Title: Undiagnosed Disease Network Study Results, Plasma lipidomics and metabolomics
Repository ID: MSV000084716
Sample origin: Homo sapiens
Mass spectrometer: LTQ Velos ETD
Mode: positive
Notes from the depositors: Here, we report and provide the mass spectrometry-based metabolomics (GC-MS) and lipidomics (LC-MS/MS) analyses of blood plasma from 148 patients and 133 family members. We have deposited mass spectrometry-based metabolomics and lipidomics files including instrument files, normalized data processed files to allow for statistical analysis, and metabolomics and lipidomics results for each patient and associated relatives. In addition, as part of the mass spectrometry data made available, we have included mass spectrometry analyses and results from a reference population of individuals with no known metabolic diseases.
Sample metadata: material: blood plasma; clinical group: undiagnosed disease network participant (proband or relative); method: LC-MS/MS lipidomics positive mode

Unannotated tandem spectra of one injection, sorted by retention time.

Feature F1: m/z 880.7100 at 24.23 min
184.0019 100
185.0107 21
186.0168 7
593.5488 5
697.5872 2
819.9533 3
820.6233 13
821.6042 26
850.2831 15
851.3658 5
861.9276 5
862.7495 6
870.9084 3
871.7734 3

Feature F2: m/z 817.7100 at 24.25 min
183.9519 100
184.9635 28
185.9688 6
798.5268 3
799.5823 24

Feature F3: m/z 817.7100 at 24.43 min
184.0081 100
185.0082 26
186.0083 7
798.8032 2
799.6679 28

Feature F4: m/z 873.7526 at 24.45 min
104.1069 7
125.0006 4
146.9807 5
184.0736 100
185.0774 18
186.0782 9
309.2782 9
334.4162 4
443.4765 4
477.0835 4
526.3347 5
556.3458 14
655.5931 4
671.9781 5

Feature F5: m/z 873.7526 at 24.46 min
615.4906 15
689.9839 23
785.6935 12
811.7966 11
813.6807 26
814.5525 45
815.5665 66
827.5986 16
837.8661 18
843.7998 15
854.8523 14
855.7518 100
856.7120 27
864.0500 11

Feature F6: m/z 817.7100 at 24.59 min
183.9896 100
184.9605 22
185.9961 7
798.6697 2
799.5922 23

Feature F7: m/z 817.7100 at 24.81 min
183.9411 100
184.9270 12
185.9407 4
798.6649 2
799.6180 21

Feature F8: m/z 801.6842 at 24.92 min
184.0254 100
184.7836 5
548.4538 4
549.3260 2
614.5309 5
615.6433 2
741.4408 5
765.7324 4
769.7955 2
782.8588 9
783.7189 49
784.6256 3
801.6926 27

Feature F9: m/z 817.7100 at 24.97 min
183.9593 100
184.9458 17
185.9684 5
757.5388 4
798.7681 4
799.6398 25
800.6003 4

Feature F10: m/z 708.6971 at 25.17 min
411.3294 5
577.6031 5
632.0413 12
632.6898 71
645.5384 7
648.5811 11
650.5028 100
672.6058 6
673.5153 10
677.0045 5
689.8275 6
690.6227 57
691.5085 39
699.9479 5

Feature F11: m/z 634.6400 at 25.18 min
264.2177 56
265.2015 70
266.1976 21
282.2219 10
283.2235 9
368.3522 4
369.3367 6
370.3289 3
603.6041 9
604.5916 16
614.6122 4
615.6773 62
616.5689 100
617.2373 4

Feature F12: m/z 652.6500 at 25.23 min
133.0860 11
265.2744 5
266.2842 8
284.2950 19
297.2789 17
298.3110 8
309.2792 24
311.2952 22
354.3730 5
368.3894 5
541.5403 4
548.9608 4
616.6542 6
634.6506 100

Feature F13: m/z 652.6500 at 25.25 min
297.1955 3
309.2868 4
311.3137 4
593.4611 2
594.5243 3
616.5418 4
634.5847 100
635.3675 15

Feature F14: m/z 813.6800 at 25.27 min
183.9943 100
476.3782 8
477.3241 7
491.3690 33
492.3665 24
493.3746 13
494.3936 9
623.5756 5
624.5609 7
753.5840 8
754.5743 5
794.8076 6
795.6727 46
796.6041 40

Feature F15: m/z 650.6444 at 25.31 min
590.5047 4
594.3721 3
632.5941 100
633.5950 9

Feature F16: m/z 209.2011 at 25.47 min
100.1332 23
110.0920 4
121.1435 6
123.0191 4
123.9680 7
139.0020 38
148.9539 53
153.0514 5
163.1256 8
166.1408 10
167.0132 36
168.0071 6
182.0712 49
190.9826 100

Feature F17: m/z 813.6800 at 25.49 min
183.9565 100
184.7868 3
467.2540 23
468.3145 20
491.4656 3
539.2512 4
624.4292 4
753.3676 8
754.5234 4
755.4901 3
781.6968 2
794.6688 5
795.5869 41
796.5059 21

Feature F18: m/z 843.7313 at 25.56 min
183.9614 100
515.3565 3
561.2991 4
671.4588 2
719.4996 4
755.6122 3
783.6468 5
784.6622 3
785.6261 3
807.6785 5
811.7169 2
824.9121 10
825.7113 55
826.6722 5

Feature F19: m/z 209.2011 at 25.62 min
100.0156 22
121.1346 10
139.1019 45
148.9764 65
151.1399 6
152.1252 11
153.1676 17
163.1536 7
167.0133 58
168.0182 15
177.0150 6
182.1389 69
191.0559 100
192.0464 12

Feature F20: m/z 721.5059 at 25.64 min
353.2702 10
397.2905 6
533.3190 6
595.3266 17
596.2365 7
661.4957 32
662.5811 11
663.4695 10
686.6390 8
689.5353 6
692.1315 7
702.6627 53
703.6026 100
704.4429 27

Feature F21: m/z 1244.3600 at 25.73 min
909.9058 5
1111.9138 6
1155.9609 10
1156.8309 6
1159.3772 7
1169.9242 7
1183.8638 9
1184.8635 6
1186.0311 7
1200.0394 6
1210.0367 6
1222.9629 5
1225.9219 100
1226.8375 54

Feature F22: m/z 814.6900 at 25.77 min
124.9999 4
184.0736 100
185.0777 3
493.4266 5
796.5773 4
797.5775 4

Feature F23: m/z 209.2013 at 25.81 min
113.0201 3
133.0348 3
135.0869 3
137.1154 3
139.0439 42
148.9764 46
152.1144 4
163.1758 11
166.9998 49
167.9526 7
173.1320 2
182.0797 68
191.0170 100
192.2010 4

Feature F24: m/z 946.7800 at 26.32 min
337.2268 14
338.2050 10
599.4787 47
600.4362 100
601.4296 57
623.4923 33
624.4628 73
625.4401 48
647.4453 12
648.4474 25
649.4435 16
928.1188 8
928.7201 47
929.6790 77

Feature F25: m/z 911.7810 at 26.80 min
131.0857 46
184.0739 100
208.0973 45
213.8006 46
457.0078 42
547.3046 44
556.7238 44
573.4531 45
581.3792 57
610.5285 46
733.4056 48
880.6429 53
885.3807 44

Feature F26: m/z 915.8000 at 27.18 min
586.6878 10
587.6586 8
611.5442 22
625.5828 8
633.5981 18
645.4723 18
647.4240 10
855.8414 25
869.8369 14
879.8480 13
883.8503 18
896.8066 36
897.8632 100
898.8176 38

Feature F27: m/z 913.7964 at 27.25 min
141.8193 77
220.2004 70
318.7412 83
446.4393 91
559.2681 100

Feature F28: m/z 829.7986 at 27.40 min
95.0856 7
123.1167 5
225.2219 10
225.2607 4
263.2437 3
270.2680 4
272.2948 5
300.3507 3
410.1827 4
523.4733 42
561.5014 3
570.5481 100
625.5161 4

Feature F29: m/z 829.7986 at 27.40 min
523.4799 50
524.4005 9
570.5356 100
571.3061 22
812.6629 6

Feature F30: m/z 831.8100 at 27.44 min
523.5114 12
524.5066 36
525.4722 34
570.6110 29
571.5721 87
572.5281 100
814.7623 10

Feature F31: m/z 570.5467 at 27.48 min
121.0703 5
122.9770 5
135.0188 11
137.0228 6
149.0594 7
151.0324 5
207.0813 6
225.1297 48
254.2278 24
271.2298 11
272.2244 100
299.1811 21
328.2460 17
496.4255 11

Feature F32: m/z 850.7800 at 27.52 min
549.4932 17
550.4269 52
551.4390 65
552.4564 49
553.4474 47
575.4580 22
576.4245 75
577.4425 100
578.4401 20
579.4490 27
604.4649 14
605.4780 15
815.6644 4
833.7506 20

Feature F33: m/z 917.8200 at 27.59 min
309.1928 9
575.4493 12
613.5555 10
636.1019 12
637.3702 11
647.5632 11
829.1390 8
857.0645 8
859.9484 8
872.1700 12
881.9800 12
898.8011 33
899.8209 100
900.7877 33

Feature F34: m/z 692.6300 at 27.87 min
176.0555 2
369.3203 50
370.3332 100
371.3185 66
597.3644 3
617.4512 2
634.5443 3
674.5496 42
675.6397 44

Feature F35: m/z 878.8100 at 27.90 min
577.5058 34
578.5037 100
579.4300 82
603.4905 16
604.4965 53
605.4504 53
860.6706 4
861.6904 18

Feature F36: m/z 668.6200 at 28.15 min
311.2620 2
369.2330 38
370.2500 100
371.2341 56
610.3259 3
650.5313 7
651.5472 8

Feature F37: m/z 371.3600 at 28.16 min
161.0672 40
162.0589 35
190.0830 33
204.1216 32
216.1397 46
230.1252 39
234.1705 38
243.1672 53
244.1607 100
258.1743 53
259.1725 35
260.1573 68
274.1972 56
288.2071 63

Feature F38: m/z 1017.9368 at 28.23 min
243.1141 3
369.2363 100
493.3808 8
565.3979 5
647.4885 23
649.5076 53
661.4189 2
729.5070 4
737.5698 3

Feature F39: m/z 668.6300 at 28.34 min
309.3460 2
311.3700 4
312.2718 2
369.3434 55
370.3353 100
371.3654 79
387.2645 2
610.4171 5
650.4545 8
651.5961 14

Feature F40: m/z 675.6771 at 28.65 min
139.8867 11
147.1174 14
196.8008 11
253.1206 13
261.8148 12
274.0333 12
305.2449 75
306.2485 100
307.2505 34
369.3551 21
370.3564 32
371.3617 23
433.1661 13
513.7317 11

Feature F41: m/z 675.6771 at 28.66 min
305.1500 55
306.1573 100
307.1541 34
369.2888 29
370.2467 4
563.2428 4
613.5388 3
615.6193 4
617.4352 7
619.2206 11
629.7811 6
643.2885 5
657.4874 36
658.4805 17

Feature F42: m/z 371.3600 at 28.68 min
135.0618 36
161.1041 42
162.0874 38
204.1455 36
216.1633 50
230.1511 37
234.1701 38
243.1530 51
244.1938 100
258.1899 69
259.2104 38
260.1993 78
274.2176 67
288.2154 70

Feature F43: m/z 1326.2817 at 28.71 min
843.6749 20
969.7209 18
1026.0356 20
1068.5404 24
1239.1174 25
1242.3141 16
1266.7948 47
1268.1628 30
1269.8477 23
1280.0293 46
1281.1123 38
1290.1208 49
1308.1941 100
1309.0543 23

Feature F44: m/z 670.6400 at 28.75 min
283.2207 19
303.1689 77
369.4010 36
370.2280 100
371.3265 54
514.4901 10
555.2679 14
610.4141 17
612.2514 28
626.6973 10
635.5001 13
652.3855 66
653.4866 78
661.9272 10

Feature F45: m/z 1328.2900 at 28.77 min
1082.9568 12
1124.0942 20
1254.2593 12
1267.3219 14
1268.2260 30
1270.4105 18
1278.0806 14
1279.5682 24
1282.0767 21
1283.4899 14
1292.2357 38
1309.4690 34
1310.3755 100
1311.5571 20

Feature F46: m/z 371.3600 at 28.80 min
135.0815 42
161.1101 45
162.0613 38
204.1719 41
216.1774 45
230.1820 42
234.1952 44
243.1931 48
244.2250 100
258.2263 60
259.2860 53
260.2531 67
274.2603 55
288.2923 60

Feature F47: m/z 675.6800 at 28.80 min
305.2005 58
306.1949 100
307.2019 36
369.3172 6
370.2735 3
371.3165 6
587.2624 3
615.5301 3
617.9484 3
619.4500 4
630.5056 3
656.9048 3
657.6336 21
658.5637 6

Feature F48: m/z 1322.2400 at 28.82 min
1192.2462 8
1206.2498 10
1234.3969 13
1260.5890 14
1262.2557 23
1275.1969 9
1279.2708 10
1287.3361 10
1290.5454 14
1292.0272 9
1303.4000 37
1304.3339 100
1305.3025 26
1320.6090 9

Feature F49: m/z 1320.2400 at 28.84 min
1232.0781 9
1245.7848 9
1258.2854 8
1260.3088 15
1261.3636 8
1262.3092 6
1270.4167 5
1274.4669 7
1280.3311 6
1285.3997 9
1301.2935 13
1302.1979 38
1303.4698 7
1320.2537 100

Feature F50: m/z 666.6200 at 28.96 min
156.9637 5
289.2139 6
309.0890 5
311.2945 100
379.2348 5
388.3957 5
486.3160 6
497.2701 9
498.2717 13
553.3376 10
554.3362 23
610.4007 14
649.5531 12
651.1420 6

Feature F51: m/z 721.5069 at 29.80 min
633.5756 18
647.7802 10
658.5031 14
660.7692 10
661.6367 20
663.4074 48
664.4035 11
675.5078 13
685.5167 13
687.4767 14
691.6671 10
702.7584 47
703.6627 100
704.6887 39

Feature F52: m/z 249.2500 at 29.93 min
118.1226 32
132.1383 100

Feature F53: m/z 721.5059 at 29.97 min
356.2692 12
531.3284 17
633.5214 24
647.4700 9
661.3099 25
662.4059 12
663.5488 43
675.7266 9
677.4450 14
685.7816 16
689.6920 10
702.6882 33
703.6284 100
704.6400 30

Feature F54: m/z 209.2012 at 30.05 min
99.0084 4
100.1002 21
123.0886 5
135.1616 3
139.1130 54
149.0911 70
149.8452 15
153.0072 18
167.0615 32
168.0377 5
182.2030 59
191.0038 100
192.0783 5
193.0083 3

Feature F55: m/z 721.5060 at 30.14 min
531.2818 7
591.1140 8
636.1013 6
645.2776 5
661.1636 11
662.4399 10
663.5590 18
675.5144 6
685.2082 10
699.9937 5
702.6342 25
703.5172 60
704.4576 18
721.5098 100

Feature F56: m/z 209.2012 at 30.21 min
100.0918 10
135.1570 6
137.1431 9
139.0986 41
145.0739 4
149.0172 78
151.1427 5
153.1243 6
163.0665 6
166.1578 10
167.0978 25
173.1116 9
190.9468 100
191.9564 22

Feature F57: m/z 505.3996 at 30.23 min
211.0421 13
283.1516 13
285.0928 22
299.1398 10
357.1341 14
417.2336 15
431.0887 32
444.6577 10
447.2616 30
487.4437 94
488.5406 20
496.6654 100
497.4114 29
505.3945 49

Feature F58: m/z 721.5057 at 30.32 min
591.4644 11
633.5080 14
646.7429 11
647.4923 15
660.7659 20
661.4023 25
662.3517 10
663.4634 63
675.6146 14
686.6188 15
702.5895 59
703.5552 100
704.4010 31
705.1729 9

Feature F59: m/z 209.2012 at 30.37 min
100.0962 13
139.0794 25
148.9403 79
151.0328 9
152.0771 6
153.0945 6
163.1442 9
166.0963 5
166.9751 29
167.9052 10
181.0552 6
182.1073 56
191.0061 100
192.0346 9

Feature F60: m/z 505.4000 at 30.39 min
209.0423 8
271.0723 8
283.1027 16
297.0826 9
357.1588 16
417.1258 18
431.1909 32
445.3871 12
447.2284 17
469.3519 8
487.3922 67
488.2959 16
496.1204 9
496.9262 100
